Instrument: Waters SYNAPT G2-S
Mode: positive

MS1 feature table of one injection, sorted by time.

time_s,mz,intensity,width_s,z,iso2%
105,504.062,2.9e2,1,-,-
105,159.103,2.9e2,1,-,-
105,519.095,4.1e2,1,-,-
105,177.076,3.1e2,2,-,-
105,199.164,2.6e2,3,-,-
105,203.162,2.6e2,1,-,-
105,135.070,2.8e2,1,-,-
106,446.080,4.2e2,3,-,-
106,133.090,3.2e2,1,-,-
106,220.161,2.8e2,2,-,-
106,447.082,2.7e2,1,-,-
106,105.062,2.6e2,2,-,-
106,109.055,2.6e2,1,-,-
106,179.047,3.0e2,2,-,-
106,161.121,2.6e2,2,-,-
106,123.033,3.0e2,1,-,-
106,217.089,3.0e2,1,-,-
106,163.098,2.6e2,1,-,-
106,221.134,2.9e2,1,-,-
107,119.076,2.8e2,1,-,-
107,205.141,2.7e2,1,-,-
107,235.152,2.7e2,1,-,-
107,279.069,4.1e2,1,-,-
107,91.046,2.9e2,1,-,-
107,77.033,2.5e2,1,-,-
107,105.061,2.6e2,1,-,-
107,371.067,3.4e2,1,1,-
107,217.089,2.8e2,1,-,-
108,133.054,3.9e2,2,-,-
108,205.144,3.3e2,1,-,-
108,178.117,2.9e2,1,-,-
108,95.078,2.6e2,1,-,-
108,155.058,2.5e2,1,-,-
108,220.159,3.5e2,1,-,-
108,177.076,3.8e2,1,-,-
108,136.010,2.8e2,1,-,-
108,117.060,4.2e2,1,-,-
108,159.103,3.1e2,2,-,-
108,109.092,3.7e2,2,-,-
109,178.114,2.6e2,3,-,-
